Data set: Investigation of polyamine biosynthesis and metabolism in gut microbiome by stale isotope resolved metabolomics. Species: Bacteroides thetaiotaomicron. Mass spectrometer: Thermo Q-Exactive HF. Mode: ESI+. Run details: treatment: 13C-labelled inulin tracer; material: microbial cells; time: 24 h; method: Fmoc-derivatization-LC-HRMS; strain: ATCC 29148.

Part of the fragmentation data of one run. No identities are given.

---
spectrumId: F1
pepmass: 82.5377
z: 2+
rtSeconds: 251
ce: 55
peak_list:
  55.0550: 84
  56.9656: 584
  58.5054: 48
  62.0247: 92
  67.5107: 99
  71.0298: 999
  71.5300: 109
  72.0285: 117
  77.0090: 46
  79.0186: 39
  80.0350: 274
  82.5377: 254
  91.5428: 48
  94.0457: 35
  100.0248: 291
  118.0352: 61
  121.9581: 56
  123.0406: 45

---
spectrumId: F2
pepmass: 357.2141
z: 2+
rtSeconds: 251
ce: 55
peak_list:
  58.0659: 175
  73.0291: 386
  81.0706: 726
  84.0815: 659
  91.0548: 164
  95.0861: 148
  99.0446: 999
  102.0918: 435
  114.5655: 346
  115.0395: 401
  123.1171: 799
  124.1206: 145
  143.0942: 488
  145.0497: 709
  159.0652: 726
  202.1075: 824
  206.6610: 202
  216.1234: 575

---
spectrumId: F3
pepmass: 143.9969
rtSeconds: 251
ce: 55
peak_list:
  62.9298: 691
  73.9826: 161
  74.0717: 199
  76.0612: 184
  78.9977: 390
  84.9603: 600
  92.0335: 157
  97.0082: 999
  113.8512: 170
  120.0239: 859
  121.9664: 735
  138.0344: 302

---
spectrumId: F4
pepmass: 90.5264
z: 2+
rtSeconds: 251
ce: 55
peak_list:
  56.9656: 367
  59.4099: 61
  65.0394: 102
  66.0844: 67
  67.5105: 90
  68.6913: 60
  68.9528: 999
  71.5890: 61
  71.6098: 58
  72.9379: 133
  74.5959: 60
  77.9973: 56
  87.0046: 118
  98.9431: 56
  113.9641: 365
  115.9646: 98
  131.9746: 88
  154.9902: 59

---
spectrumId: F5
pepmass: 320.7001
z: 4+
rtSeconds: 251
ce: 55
peak_list:
  99.0446: 436
  102.0918: 239
  114.5655: 340
  115.0392: 157
  123.1171: 601
  143.0944: 434
  145.0497: 764
  159.0654: 432
  193.1337: 162
  202.1076: 999
  208.0552: 287
  216.1232: 523
  227.1391: 122
  269.1345: 122
  287.1452: 309
  297.1027: 599
  297.1300: 118
  298.1058: 100

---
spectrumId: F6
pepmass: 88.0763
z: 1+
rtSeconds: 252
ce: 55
peak_list:
  61.0292: 13
  70.0659: 11
  72.0451: 5
  88.0763: 999

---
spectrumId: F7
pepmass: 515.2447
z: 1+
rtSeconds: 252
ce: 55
peak_list:
  58.9154: 290
  160.0554: 474
  227.0970: 477
  232.0653: 319
  243.1276: 377
  259.1030: 549
  277.1132: 812
  295.8703: 295
  305.1078: 589
  306.1752: 375
  323.1187: 561
  330.9971: 288
  409.3734: 280
  423.2350: 552
  438.4652: 284
  451.2284: 999
  469.2397: 449
  497.2344: 469

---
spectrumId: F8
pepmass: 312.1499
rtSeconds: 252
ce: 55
peak_list:
  70.0659: 57
  72.0815: 84
  84.9603: 62
  158.0395: 339
  160.0551: 999
  178.0779: 234
  179.0859: 605
  180.0891: 185
  183.0712: 87
  187.0658: 55
  225.1179: 144
  229.0764: 71
  243.1286: 230
  253.1130: 107
  269.1078: 285
  271.1236: 204
  287.1186: 71
  289.1340: 316

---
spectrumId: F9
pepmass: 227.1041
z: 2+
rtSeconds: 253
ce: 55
peak_list:
  70.0659: 250
  86.0607: 470
  86.0971: 692
  97.0083: 261
  114.0554: 239
  139.0517: 457
  160.0187: 293
  161.0647: 999
  163.0278: 685
  176.0137: 698
  183.0781: 553
  189.0439: 271
  204.0086: 884
  205.0913: 511
  207.0540: 653
  233.0698: 557
  251.0810: 243
  277.0961: 282

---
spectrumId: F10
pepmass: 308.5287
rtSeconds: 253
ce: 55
peak_list:
  143.0941: 240
  145.0498: 838
  159.0654: 255
  194.9665: 171
  197.3225: 84
  202.1077: 999
  203.1113: 134
  203.9777: 282
  208.0549: 114
  216.1233: 355
  236.0501: 140
  237.1095: 87
  244.9036: 81
  304.8665: 209

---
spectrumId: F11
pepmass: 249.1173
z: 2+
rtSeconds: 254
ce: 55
peak_list:
  56.9656: 295
  108.0561: 404
  119.0019: 243
  139.0518: 517
  161.0648: 893
  163.0280: 887
  183.0781: 561
  189.0435: 477
  199.0547: 362
  205.0912: 679
  207.0542: 920
  227.0493: 212
  227.1041: 447
  233.0697: 999
  249.1170: 204
  251.0800: 359
  277.0960: 469
  304.8741: 546

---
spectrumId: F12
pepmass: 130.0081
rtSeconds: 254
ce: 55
peak_list:
  60.9873: 72
  78.9977: 261
  97.0082: 999
  120.0239: 228

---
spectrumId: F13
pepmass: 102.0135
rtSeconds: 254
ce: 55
peak_list:
  60.9873: 114
  78.9977: 304
  97.0081: 999

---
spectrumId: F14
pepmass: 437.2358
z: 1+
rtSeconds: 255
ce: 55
peak_list:
  60.9305: 29
  70.0659: 43
  74.0387: 25
  84.0813: 31
  107.1395: 22
  145.0499: 28
  167.2166: 26
  266.1532: 24
  304.8681: 43
  304.8855: 30
  404.7722: 28
  437.2359: 999

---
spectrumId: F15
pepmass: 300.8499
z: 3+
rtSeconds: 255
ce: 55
peak_list:
  70.0660: 174
  81.0706: 637
  84.0814: 235
  99.0445: 337
  102.0918: 240
  120.0578: 999
  123.1171: 580
  142.1227: 201
  145.0497: 548
  159.0653: 253
  160.0550: 178
  202.1076: 600
  202.9996: 315
  211.0870: 269
  216.1230: 179
  244.9487: 265
  283.1077: 187
  304.8802: 216

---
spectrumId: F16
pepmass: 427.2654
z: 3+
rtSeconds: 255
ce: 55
peak_list:
  95.0861: 128
  99.0446: 327
  102.0918: 283
  114.5656: 184
  115.0393: 154
  123.1172: 564
  127.0869: 196
  128.1073: 418
  136.0759: 134
  139.1232: 289
  143.0942: 172
  145.0498: 793
  159.0655: 339
  202.1075: 999
  207.5008: 152
  215.1394: 281
  216.1231: 273
  346.1493: 132

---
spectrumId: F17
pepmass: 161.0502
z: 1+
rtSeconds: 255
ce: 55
peak_list:
  56.9656: 31
  78.9978: 31
  84.9604: 35
  91.0549: 41
  97.0082: 123
  120.0240: 113
  138.0343: 999
  161.0503: 156

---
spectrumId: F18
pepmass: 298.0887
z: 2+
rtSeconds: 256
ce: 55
peak_list:
  84.0815: 269
  144.0810: 392
  154.9078: 311
  160.0551: 659
  169.0760: 776
  186.0343: 522
  188.0234: 246
  188.0500: 860
  198.9339: 467
  210.0361: 625
  232.0491: 520
  242.9601: 999
  254.0625: 519
  271.1235: 523
  276.0759: 334
  286.9863: 857
  317.1292: 397
  331.0121: 344

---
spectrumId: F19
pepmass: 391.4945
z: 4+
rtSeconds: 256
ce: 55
peak_list:
  114.5656: 136
  115.0394: 125
  123.1172: 449
  130.0651: 87
  143.0943: 283
  145.0497: 699
  149.0236: 967
  156.1019: 69
  159.0654: 344
  160.0687: 62
  179.0862: 65
  184.1333: 71
  202.1076: 999
  216.1233: 480
  227.1389: 107
  228.1233: 89
  284.6827: 75
  285.1823: 67

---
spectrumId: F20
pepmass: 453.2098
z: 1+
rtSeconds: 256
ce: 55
peak_list:
  65.9583: 456
  70.0659: 519
  71.0515: 451
  73.9235: 431
  86.0971: 420
  107.0495: 441
  163.0280: 653
  167.2046: 485
  169.1516: 418
  204.8356: 932
  204.8467: 745
  207.0542: 864
  304.8695: 999
  351.3122: 412
  352.0288: 445
  376.3063: 416
  435.0408: 436

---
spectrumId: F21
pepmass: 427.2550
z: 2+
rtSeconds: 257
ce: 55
peak_list:
  70.0659: 999
  81.0706: 577
  84.0814: 688
  86.0970: 246
  99.0446: 488
  101.0235: 118
  102.0919: 313
  114.5655: 258
  115.0393: 160
  123.1171: 473
  128.1073: 230
  136.0758: 131
  139.1230: 178
  143.0942: 222
  145.0497: 891
  159.0656: 307
  202.1077: 974
  216.1232: 291

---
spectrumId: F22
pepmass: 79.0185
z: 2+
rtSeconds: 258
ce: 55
peak_list:
  56.9656: 473
  60.9873: 31
  67.5106: 66
  76.5159: 87
  95.0498: 61
  97.0081: 999
  120.0239: 148

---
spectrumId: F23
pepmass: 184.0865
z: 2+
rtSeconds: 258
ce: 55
peak_list:
  56.9656: 795
  70.0659: 999
  84.9603: 602
  86.0971: 355
  91.0548: 598
  105.0340: 212
  124.0417: 161
  129.0521: 336
  137.0493: 153
  138.0571: 672
  138.1279: 595
  155.1181: 146
  160.0518: 612
  160.5535: 176
  169.0575: 352
  171.5601: 317
  174.9850: 489
  207.8472: 144

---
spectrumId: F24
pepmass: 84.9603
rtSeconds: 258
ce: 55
peak_list:
  56.0503: 31
  56.9656: 974
  71.9526: 245
  84.9604: 999

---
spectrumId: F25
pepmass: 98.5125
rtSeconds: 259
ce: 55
peak_list:
  56.9656: 999
  68.9528: 317
  70.0658: 90
  72.9379: 42
  81.0706: 37
  87.0046: 48

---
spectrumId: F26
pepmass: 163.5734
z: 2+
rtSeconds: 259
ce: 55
peak_list:
  56.9656: 496
  70.0659: 192
  80.9320: 121
  80.9457: 206
  91.0549: 233
  95.0497: 402
  97.0081: 120
  103.0549: 131
  105.0340: 100
  116.9665: 999
  120.0811: 415
  121.9583: 160
  133.0286: 690
  135.0443: 760
  138.0571: 120
  139.9823: 565
  161.0705: 122
  165.1388: 146

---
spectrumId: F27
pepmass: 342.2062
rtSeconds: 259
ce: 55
peak_list:
  123.1172: 436
  126.0557: 68
  139.0029: 124
  143.0943: 246
  145.0497: 925
  146.0534: 103
  159.0653: 317
  168.2265: 60
  169.0968: 72
  183.1494: 70
  194.9666: 127
  202.1075: 999
  203.1112: 92
  216.1235: 293
  228.1236: 96
  229.1552: 332
  314.0816: 93
  324.2174: 73

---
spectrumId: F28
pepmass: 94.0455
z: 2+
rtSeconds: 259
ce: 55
peak_list:
  67.0550: 346
  71.0299: 149
  80.9321: 132
  81.9966: 182
  82.4767: 136
  90.5314: 156
  91.0018: 576
  91.0549: 215
  91.4820: 198
  92.0003: 175
  104.9082: 205
  121.9583: 479
  123.9551: 208
  130.9584: 444
  132.9553: 132
  148.9690: 999
  150.9659: 243
  171.9855: 137

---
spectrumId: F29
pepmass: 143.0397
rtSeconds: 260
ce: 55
peak_list:
  60.9874: 133
  65.9755: 100
  78.9977: 348
  84.9602: 143
  97.0082: 944
  102.0136: 142
  120.0240: 999
  138.0341: 410
  143.0398: 102

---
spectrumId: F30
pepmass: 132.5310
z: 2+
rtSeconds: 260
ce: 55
peak_list:
  56.9656: 126
  65.7946: 129
  68.3851: 127
  71.2898: 122
  78.9976: 215
  82.9288: 190
  86.0971: 597
  97.0081: 999
  99.0038: 611
  103.9113: 122
  104.9082: 794
  105.0702: 287
  120.0239: 201
  122.0196: 911
  123.9550: 142
  141.9184: 148
  153.2289: 110
  207.3495: 230

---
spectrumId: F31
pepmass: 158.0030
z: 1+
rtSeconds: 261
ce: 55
peak_list:
  78.9977: 358
  97.0081: 999
  106.9924: 385
  120.0239: 83
  125.0028: 576
  130.0082: 43
  148.0186: 43

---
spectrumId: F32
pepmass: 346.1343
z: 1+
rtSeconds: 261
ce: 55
peak_list:
  81.0706: 48
  130.0655: 50
  158.0394: 59
  159.0472: 184
  160.0550: 934
  164.0499: 100
  178.0660: 48
  183.0711: 88
  241.0923: 56
  259.1023: 270
  260.0861: 58
  277.1129: 752
  295.1234: 171
  300.1285: 57
  305.1078: 439
  323.1183: 999
  324.1221: 56
  346.1344: 151

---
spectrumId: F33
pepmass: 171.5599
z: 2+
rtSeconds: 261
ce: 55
peak_list:
  55.0551: 112
  56.9656: 255
  72.0452: 400
  78.9977: 233
  83.0862: 104
  89.0716: 218
  89.9405: 103
  91.0548: 143
  97.0081: 999
  109.9592: 110
  120.0239: 464
  130.0082: 236
  130.9667: 145
  138.0572: 224
  144.0809: 332
  148.0186: 219
  148.9771: 135
  160.0523: 105

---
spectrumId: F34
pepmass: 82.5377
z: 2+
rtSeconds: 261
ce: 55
peak_list:
  55.0551: 110
  56.9656: 536
  58.5055: 35
  59.5220: 34
  62.0247: 49
  67.5107: 108
  71.0298: 999
  71.5302: 67
  72.0286: 104
  76.5160: 37
  79.0185: 39
  80.0350: 308
  80.9320: 34
  82.5378: 290
  100.0249: 223
  118.0354: 55
  121.9581: 45
  148.9688: 55

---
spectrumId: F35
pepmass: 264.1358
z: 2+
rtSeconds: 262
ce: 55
peak_list:
  56.9657: 277
  70.0659: 241
  91.0549: 293
  120.0811: 999
  123.0236: 632
  137.0392: 206
  147.0237: 267
  174.0709: 378
  192.0026: 249
  193.0653: 493
  199.0630: 238
  203.6779: 258
  203.6893: 489
  206.0840: 810
  247.0870: 386
  301.0863: 277
  304.8696: 493
  319.0976: 211

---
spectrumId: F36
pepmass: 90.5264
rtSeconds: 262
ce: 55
peak_list:
  56.9656: 669
  65.0393: 102
  68.9528: 999
  70.0133: 74
  72.9379: 92
  79.8813: 98
  81.0276: 84

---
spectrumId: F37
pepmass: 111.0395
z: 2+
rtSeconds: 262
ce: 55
peak_list:
  55.0550: 179
  56.9656: 200
  59.7626: 167
  65.9340: 188
  65.9467: 165
  65.9498: 197
  68.9528: 518
  68.9979: 234
  70.9425: 449
  77.6348: 176
  86.9933: 203
  88.9529: 198
  96.5312: 538
  100.0249: 393
  105.0039: 999
  105.5367: 168
  106.0043: 254
  203.4798: 619

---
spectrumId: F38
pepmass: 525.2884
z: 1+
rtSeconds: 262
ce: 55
peak_list:
  61.0414: 79
  70.0659: 256
  116.0710: 53
  171.0015: 69
  304.8728: 63
  525.2889: 999

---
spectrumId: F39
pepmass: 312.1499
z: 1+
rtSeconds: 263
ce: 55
peak_list:
  70.0658: 46
  72.0815: 70
  132.0238: 51
  158.0395: 336
  160.0550: 999
  178.0779: 212
  179.0860: 604
  180.0890: 176
  183.0711: 73
  187.0659: 62
  225.1180: 165
  229.0768: 58
  243.1286: 219
  253.1125: 97
  269.1078: 242
  271.1234: 180
  287.1189: 80
  289.1339: 307

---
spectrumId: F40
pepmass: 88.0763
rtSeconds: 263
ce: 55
peak_list:
  61.0291: 11
  65.9681: 5
  70.0659: 9
  88.0763: 999

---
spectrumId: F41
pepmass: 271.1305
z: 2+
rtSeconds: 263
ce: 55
peak_list:
  70.0658: 241
  119.0019: 151
  139.0517: 179
  155.8999: 354
  158.0393: 346
  160.0551: 999
  161.0649: 240
  163.0280: 469
  183.0782: 169
  189.0435: 159
  207.0544: 372
  227.1039: 161
  233.0699: 427
  243.1285: 195
  249.1173: 159
  251.0802: 162
  269.1079: 137
  277.0964: 186

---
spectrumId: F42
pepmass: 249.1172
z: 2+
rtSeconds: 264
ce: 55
peak_list:
  56.9656: 287
  100.9916: 233
  107.0497: 229
  119.0020: 381
  139.0518: 306
  161.0648: 921
  163.0279: 999
  183.0781: 640
  189.0435: 475
  199.0547: 490
  203.9905: 365
  205.0909: 697
  207.0540: 940
  227.0501: 292
  227.1042: 538
  233.0697: 888
  251.0803: 410
  277.0960: 571

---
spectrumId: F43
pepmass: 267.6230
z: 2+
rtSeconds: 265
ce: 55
peak_list:
  56.9655: 388
  70.0659: 700
  73.0291: 377
  86.0971: 284
  107.0495: 394
  120.0811: 400
  129.0517: 302
  130.0654: 249
  136.0618: 255
  138.0346: 362
  138.0573: 407
  160.0521: 647
  193.1336: 635
  223.0866: 363
  285.1122: 356
  301.0865: 999
  303.1226: 266
  319.0963: 445

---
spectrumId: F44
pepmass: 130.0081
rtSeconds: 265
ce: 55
peak_list:
  60.9873: 61
  78.9977: 239
  97.0081: 999
  120.0239: 206

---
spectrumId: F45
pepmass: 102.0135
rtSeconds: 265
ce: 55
peak_list:
  60.9873: 117
  78.9977: 319
  97.0081: 999

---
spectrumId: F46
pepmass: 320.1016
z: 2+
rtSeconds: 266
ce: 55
peak_list:
  81.0705: 478
  84.0814: 443
  120.0578: 305
  123.1172: 455
  145.0496: 447
  193.1339: 673
  202.1079: 472
  202.2319: 701
  208.0552: 497
  210.0364: 438
  242.9600: 850
  269.1344: 494
  286.9865: 882
  287.1455: 999
  297.1299: 311
  298.0885: 316
  304.8635: 321
  331.0114: 395

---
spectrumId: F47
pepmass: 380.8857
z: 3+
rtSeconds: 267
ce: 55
peak_list:
  81.0706: 811
  84.0815: 779
  99.0446: 811
  102.0918: 400
  114.5655: 378
  115.0394: 285
  122.0549: 138
  123.1173: 584
  124.1206: 167
  143.0944: 258
  145.0497: 999
  159.0654: 870
  179.0864: 307
  181.0925: 159
  202.1075: 960
  203.8733: 277
  216.1233: 540
  304.8687: 235

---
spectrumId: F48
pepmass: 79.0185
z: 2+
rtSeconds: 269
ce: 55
peak_list:
  56.9657: 493
  58.5054: 35
  60.9874: 52
  67.5107: 81
  76.5159: 98
  79.0186: 37
  88.0237: 38
  95.0498: 56
  97.0082: 999
  120.0240: 114

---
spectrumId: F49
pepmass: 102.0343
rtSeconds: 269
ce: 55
peak_list:
  60.9873: 94
  78.9978: 282
  97.0082: 999

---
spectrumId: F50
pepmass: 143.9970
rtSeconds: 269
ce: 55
peak_list:
  51.0268: 178
  58.9134: 210
  62.9299: 999
  78.9977: 425
  84.9604: 773
  97.0081: 985
  102.9707: 234
  120.0239: 916
  121.9665: 992
  138.0346: 366

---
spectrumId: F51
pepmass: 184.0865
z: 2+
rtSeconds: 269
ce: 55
peak_list:
  56.9656: 999
  70.0659: 976
  84.9604: 478
  91.0548: 644
  124.0417: 318
  129.0519: 503
  130.0652: 249
  138.0572: 987
  138.1278: 443
  138.5589: 294
  149.5652: 311
  155.1181: 218
  160.0521: 979
  160.5538: 246
  169.0574: 518
  171.5600: 305
  174.9853: 357
  202.5939: 391

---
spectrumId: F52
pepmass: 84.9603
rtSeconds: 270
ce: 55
peak_list:
  56.9656: 999
  71.9527: 257
  84.9604: 927

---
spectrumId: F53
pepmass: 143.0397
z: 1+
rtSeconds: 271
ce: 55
peak_list:
  56.0087: 86
  60.9873: 132
  73.9746: 85
  78.9977: 178
  97.0082: 761
  102.0136: 109
  120.0240: 999
  126.8352: 110
  138.0342: 408
  140.0395: 77

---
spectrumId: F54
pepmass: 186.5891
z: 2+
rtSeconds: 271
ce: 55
peak_list:
  55.9353: 108
  56.9656: 999
  70.0658: 278
  86.0971: 357
  88.0222: 165
  98.0606: 111
  144.0481: 263
  152.0652: 304
  161.0705: 525
  163.5731: 216
  165.1388: 766
  170.0606: 102
  172.5786: 177
  181.0654: 123
  200.0598: 150
  204.5939: 123
  207.0445: 106
  225.0551: 161

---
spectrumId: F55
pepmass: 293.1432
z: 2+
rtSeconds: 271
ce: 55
peak_list:
  81.0706: 306
  99.0446: 207
  119.0020: 192
  123.1171: 201
  139.0513: 181
  145.0497: 357
  160.0553: 415
  161.0649: 317
  163.0280: 773
  189.0438: 321
  202.1084: 217
  203.5737: 510
  207.0543: 999
  233.0698: 667
  249.1178: 251
  251.0808: 446
  277.0964: 344
  304.8787: 339

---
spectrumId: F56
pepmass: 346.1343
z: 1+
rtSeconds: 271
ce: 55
peak_list:
  70.0659: 69
  130.0653: 38
  158.0396: 65
  159.0473: 189
  160.0551: 951
  164.0500: 95
  183.0713: 95
  259.1024: 251
  260.0859: 46
  277.1129: 682
  287.0971: 54
  295.1237: 148
  300.1292: 38
  305.1078: 465
  323.1184: 999
  324.1219: 66
  328.1235: 64
  346.1344: 144

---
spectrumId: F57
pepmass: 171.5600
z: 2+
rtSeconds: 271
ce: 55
peak_list:
  56.9656: 447
  70.0659: 180
  72.0451: 535
  78.9977: 202
  83.0862: 194
  84.9604: 140
  89.0715: 313
  91.0548: 332
  97.0081: 999
  107.9510: 122
  120.0240: 433
  130.0082: 192
  130.9668: 141
  138.0571: 365
  144.0809: 494
  148.0185: 168
  148.9771: 136
  160.0520: 272

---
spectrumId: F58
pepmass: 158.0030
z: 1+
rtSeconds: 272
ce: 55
peak_list:
  60.9873: 33
  78.9977: 445
  97.0081: 999
  106.9924: 395
  120.0239: 70
  125.0028: 552
  130.0083: 50
  148.0185: 36

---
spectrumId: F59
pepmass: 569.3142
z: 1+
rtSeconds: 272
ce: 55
peak_list:
  52.0718: 54
  60.9591: 48
  61.0308: 45
  65.9158: 56
  65.9428: 43
  70.0659: 95
  80.9311: 48
  97.1263: 44
  207.2165: 122
  256.1413: 50
  304.8617: 61
  304.8785: 70
  569.3152: 999

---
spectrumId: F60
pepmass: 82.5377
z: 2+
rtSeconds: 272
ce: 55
peak_list:
  55.0551: 91
  56.9656: 540
  58.5054: 44
  58.9986: 37
  59.5219: 94
  60.9585: 34
  62.0247: 79
  67.5106: 113
  71.0298: 999
  71.5300: 34
  72.0286: 103
  76.5158: 35
  80.0351: 249
  82.5378: 280
  91.5430: 36
  100.0249: 234
  118.0351: 37
  148.9689: 44
